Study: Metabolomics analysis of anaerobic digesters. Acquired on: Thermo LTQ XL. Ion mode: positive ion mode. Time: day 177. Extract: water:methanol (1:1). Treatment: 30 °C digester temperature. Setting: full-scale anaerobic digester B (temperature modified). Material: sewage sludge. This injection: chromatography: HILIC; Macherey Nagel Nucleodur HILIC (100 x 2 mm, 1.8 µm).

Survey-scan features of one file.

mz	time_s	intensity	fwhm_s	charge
346.233	495	2.3e4	24	-
146.099	495	1.0e4	24	-
467.802	495	9.6e3	13	-
370.331	495	8.1e3	13	-
237.123	496	4.7e4	9	-
171.068	496	8.5e3	7	-
333.042	496	1.1e5	30	1
192.141	496	4.3e4	6	-
477.765	496	9.4e3	21	-
330.238	497	3.0e4	17	-
164.120	497	1.1e4	22	-
104.107	497	8.0e3	15	-
165.109	498	2.2e5	13	-
355.023	498	9.0e3	22	-
97.076	498	8.5e3	13	-
60.044	499	4.0e5	13	-
231.170	499	4.0e5	5	-
64.015	499	3.2e5	6	-
146.093	499	2.4e4	11	-
178.122	499	1.8e4	27	-
350.068	500	5.7e4	31	-
467.300	500	2.8e4	5	-
370.998	500	2.0e4	19	-
453.285	500	1.1e4	11	-
117.113	501	2.5e4	18	-
685.485	501	1.3e4	7	-
105.042	501	1.2e4	10	-
102.074	502	1.5e4	10	-
288.117	502	1.2e4	5	-
523.302	502	9.7e3	15	-
254.157	502	9.0e3	19	-
273.030	502	8.0e3	5	-
128.081	502	7.8e3	10	-
253.085	503	1.5e4	41	-
350.207	503	1.0e4	20	-
649.414	503	9.6e3	7	-
164.124	503	8.1e3	15	-
123.089	504	2.8e4	9	-
178.125	504	2.4e4	38	-
286.107	504	2.0e4	31	-
419.276	504	1.6e4	22	-
104.992	504	1.5e4	30	-
205.097	505	5.1e4	11	1
463.302	505	1.4e4	13	-
499.778	505	1.4e4	17	-
188.070	505	1.1e4	11	-
146.094	505	1.3e4	31	-
64.015	506	3.2e5	11	-
489.313	506	1.4e4	24	2
401.275	506	1.2e4	24	-
253.118	506	9.0e3	6	-
232.173	507	3.2e4	16	-
109.075	507	1.9e4	27	-
289.113	507	9.7e3	46	-
268.103	508	2.2e4	32	-
449.216	508	9.1e3	20	-
83.060	508	8.8e3	10	-
281.189	509	7.7e3	11	-
120.080	511	2.7e4	8	-
511.326	511	1.8e4	13	-
288.117	511	1.4e4	13	-
112.895	511	1.2e4	13	-
82.970	511	9.4e3	33	-
336.191	512	1.2e4	25	-
281.149	513	1.5e4	8	-
310.092	513	1.2e4	4	-
98.975	513	1.0e4	6	-
95.060	513	9.7e3	22	-
306.263	513	8.3e3	23	-
64.015	514	3.1e5	4	-
74.096	514	9.7e4	95	-
81.987	514	2.1e4	18	-
235.074	514	4.6e4	65	-
242.087	514	7.8e3	12	-
73.076	515	9.3e3	23	-
497.311	515	8.5e3	19	-
120.081	515	8.3e3	20	-
286.108	516	2.4e4	14	-
229.154	516	1.9e4	17	-
326.066	516	1.7e4	27	-
114.091	516	1.5e4	21	-
502.372	516	1.2e4	31	-
64.015	517	3.7e5	5	-
302.207	517	5.5e4	12	-
543.805	517	9.0e3	13	-
60.044	518	3.3e5	13	-
126.021	518	4.5e4	24	-
332.217	518	3.3e4	31	-
533.338	518	1.4e4	12	2
223.107	519	2.1e4	8	-
384.081	519	1.3e4	15	-
165.965	519	1.1e4	19	-
158.153	519	9.9e3	16	-
411.321	519	9.6e3	51	-
204.994	520	1.6e4	22	-
507.774	520	8.0e3	5	-
64.015	522	3.3e5	8	-
130.097	522	8.9e3	14	-
303.031	522	7.9e3	7	-
104.992	523	2.5e4	13	-
